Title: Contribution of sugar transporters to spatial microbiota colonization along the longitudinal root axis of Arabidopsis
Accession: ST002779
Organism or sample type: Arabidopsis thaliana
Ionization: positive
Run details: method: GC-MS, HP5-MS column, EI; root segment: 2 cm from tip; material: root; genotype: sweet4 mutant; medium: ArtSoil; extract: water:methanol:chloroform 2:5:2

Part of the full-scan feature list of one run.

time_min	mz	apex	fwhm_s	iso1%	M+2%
9.90	174.0	4.4e3	1	-	-
9.90	158.1	4.2e3	1	-	-
9.90	172.1	4.0e3	2	-	-
9.90	216.1	3.2e3	1	-	-
9.90	188.0	3.1e3	2	-	-
9.90	168.1	2.5e3	2	-	-
9.90	176.0	2.3e3	2	-	-
9.90	156.0	2.2e3	2	-	-
9.90	276.1	2.2e3	1	-	-
9.90	135.0	2.1e3	3	-	-
9.90	232.1	1.6e3	1	-	-
9.90	111.1	2.7e3	2	-	-
9.90	61.0	1.8e3	3	-	-
9.91	84.1	1.3e4	2	-	-
9.91	98.1	1.2e4	2	-	-
9.91	113.1	1.1e4	2	-	-
9.91	198.2	1.1e4	2	23	9
9.91	83.1	1.0e4	2	-	-
9.91	126.1	9.0e3	2	-	-
9.91	141.1	7.6e3	2	-	-
9.91	140.1	5.3e3	2	-	-
9.91	154.1	4.6e3	2	-	-
9.91	66.9	2.8e3	2	-	-
9.91	68.0	2.3e3	2	-	-
9.91	112.1	9.9e3	2	-	-
9.91	97.1	8.3e3	2	-	-
9.91	155.1	5.2e3	2	-	-
9.91	89.0	4.2e3	2	-	-
9.91	157.0	3.7e3	2	-	-
9.91	82.1	3.3e3	2	-	-
9.91	96.0	3.0e3	2	-	-
9.91	169.1	2.9e3	2	-	-
9.91	228.1	6.6e3	2	21	-
9.91	173.0	2.4e3	2	-	-
9.92	171.0	2.7e3	4	-	-
9.94	142.1	3.4e3	2	-	-
9.95	174.1	5.0e3	1	-	-
9.97	228.1	1.6e3	2	25	-
9.98	181.1	3.0e3	1	21	-
9.98	337.1	4.0e3	1	30	-
9.98	156.0	3.2e3	2	-	-
9.98	153.0	2.5e3	1	-	-
9.98	238.0	2.0e3	2	-	-
9.99	283.1	7.1e3	2	23	-
9.99	267.0	9.6e3	2	28	22
9.99	158.0	6.3e3	2	-	-
9.99	191.0	3.6e3	2	-	-
9.99	129.0	3.2e3	2	-	-
9.99	204.0	3.1e3	2	-	-
9.99	233.0	2.9e3	2	22	15
9.99	186.0	2.7e3	2	-	-
9.99	116.1	2.6e3	2	-	-
9.99	203.0	2.5e3	1	-	-
9.99	159.0	2.2e3	2	-	-
9.99	339.0	1.9e3	2	30	28
9.99	445.1	1.7e3	2	42	-
9.99	261.1	1.1e4	1	24	11
9.99	355.1	9.7e3	2	39	28
9.99	443.2	4.7e3	2	-	-
9.99	444.1	2.6e3	1	-	-
9.99	205.0	2.2e3	2	-	-
9.99	189.0	1.6e3	2	-	-
9.99	157.0	1.5e3	3	-	-
10.00	97.0	3.1e3	4	-	-
10.00	187.0	1.7e3	2	-	-
10.00	239.0	3.5e3	2	20	12
10.00	254.0	3.3e3	2	-	-
10.01	83.0	2.3e3	3	-	-
10.03	72.1	1.0e4	2	-	-
10.03	114.1	7.8e3	2	-	-
10.03	143.1	5.2e3	2	-	-
10.03	128.1	5.0e3	2	-	-
10.04	145.1	1.3e4	2	-	-
10.04	111.1	5.5e3	2	-	-
10.04	95.0	2.6e3	2	-	-
10.04	219.0	2.3e3	2	-	-
10.04	303.1	2.2e3	2	31	-
10.04	185.0	2.1e3	1	-	-
10.04	204.0	1.6e3	2	-	-
10.04	169.0	1.5e3	3	-	-
10.05	139.0	2.3e3	2	-	-
10.05	174.0	1.7e3	2	-	-
10.06	181.0	2.0e3	2	-	-
10.06	283.0	1.9e3	2	28	24
10.06	337.1	1.6e3	2	31	-
10.06	156.0	1.6e3	2	-	-
10.07	102.0	2.8e3	2	-	-
10.07	154.1	2.8e3	2	-	-
10.07	220.1	1.1e4	1	24	10
10.07	275.1	2.1e3	1	29	15
10.08	129.1	6.2e3	2	-	-
10.08	141.0	4.5e3	2	-	-
10.08	159.0	4.0e3	2	-	-
10.08	104.0	2.5e3	2	-	-
10.08	125.0	1.7e3	1	-	-
10.09	217.0	1.6e3	2	-	-
10.13	71.1	5.2e3	4	-	-
10.13	143.1	3.2e3	2	-	-
10.13	97.0	2.6e3	2	-	-
10.13	141.1	2.3e3	2	-	-
